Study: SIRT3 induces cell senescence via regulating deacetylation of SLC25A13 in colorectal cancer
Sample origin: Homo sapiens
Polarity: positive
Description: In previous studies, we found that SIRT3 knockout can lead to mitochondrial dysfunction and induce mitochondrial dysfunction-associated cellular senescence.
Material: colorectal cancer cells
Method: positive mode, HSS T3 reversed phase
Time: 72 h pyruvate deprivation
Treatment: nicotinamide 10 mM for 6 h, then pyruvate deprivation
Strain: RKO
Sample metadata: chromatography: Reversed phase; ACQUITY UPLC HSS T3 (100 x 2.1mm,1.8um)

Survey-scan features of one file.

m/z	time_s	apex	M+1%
246.2337	698	7.2e5	-
284.3297	698	5.8e5	-
812.4408	699	3.6e6	51
492.3062	699	3.4e6	22
311.2562	699	3.0e6	23
411.3557	699	1.8e6	-
120.0884	699	1.7e6	-
935.6045	699	8.9e5	-
277.0944	699	6.1e5	-
531.2713	699	4.7e6	38
882.5076	699	3.6e6	46
107.0854	699	3.5e6	-
866.4764	699	3.5e6	62
299.1473	699	2.5e6	-
91.0543	699	2.5e6	-
397.1989	699	2.0e6	29
229.2388	699	1.9e6	-
468.7175	699	1.3e6	61
561.2930	699	1.1e6	-
904.4895	699	1.0e6	-
488.2982	699	5.8e5	-
520.3374	699	5.7e5	-
85.0286	699	3.4e5	-
867.3665	700	2.9e6	56
542.3212	700	2.8e6	27
442.1685	700	2.7e6	57
119.0829	700	2.4e6	-
255.5807	700	2.3e6	-
276.0940	700	1.7e6	-
457.4705	700	1.5e6	-
501.4967	700	1.5e6	-
413.2132	700	1.3e6	-
251.2518	700	1.3e6	-
584.3162	700	1.2e6	-
295.1161	700	9.6e5	-
235.0678	700	9.5e5	-
308.2205	700	7.6e5	-
893.2421	700	5.7e5	-
165.0750	700	4.6e5	-
458.2515	700	3.8e5	-
476.2749	701	3.9e6	26
336.1553	701	3.2e6	-
338.1525	701	9.1e5	-
377.2263	702	8.3e5	-
552.3999	702	4.4e5	-
537.3429	702	3.9e5	-
256.2257	703	3.9e6	-
231.1514	703	3.0e6	-
270.1474	703	1.9e6	-
468.4387	703	1.8e6	-
213.1476	703	8.7e5	-
308.0387	703	7.7e5	-
491.2274	703	7.6e5	-
580.3378	703	6.7e5	-
546.3176	703	6.5e5	-
352.2894	703	4.7e5	-
83.0858	703	4.3e5	-
427.3762	703	3.5e5	-
496.3280	704	4.1e6	-
173.0953	704	2.6e6	-
195.1370	704	2.4e6	-
184.0726	704	2.2e6	-
336.3103	704	8.1e5	-
307.7879	704	7.9e5	-
278.2077	704	4.2e5	-
279.2305	704	3.9e5	-
410.0483	704	3.8e5	-
504.3406	704	3.8e5	-
494.3525	704	3.7e5	-
488.3570	705	9.0e5	-
548.3684	705	8.2e5	-
283.2406	705	7.0e5	-
945.5881	705	5.8e5	-
301.2511	705	4.4e5	-
538.4411	706	2.0e6	-
512.3328	706	6.4e5	-
434.3370	707	3.7e6	27
236.1633	707	1.9e6	-
398.4336	707	1.7e6	-
434.2644	707	1.5e6	-
903.5418	707	1.4e6	-
506.3583	707	1.1e6	32
506.3216	707	8.2e5	-
377.7273	707	4.7e5	-
386.3245	707	4.2e5	-
341.3034	707	3.5e5	-
390.2339	707	3.5e5	-
474.2568	708	5.2e6	24
253.6005	708	3.8e6	24
80.0498	708	3.5e6	-
352.3190	708	3.0e6	26
274.1136	708	2.0e6	23
440.2749	708	1.2e6	-
560.3334	708	8.5e5	-
297.2408	708	7.8e5	-
209.1890	708	6.1e5	-
226.0111	708	3.7e5	-
120.0652	708	3.5e5	-
205.0162	708	5.0e6	-
109.0223	708	5.0e6	-
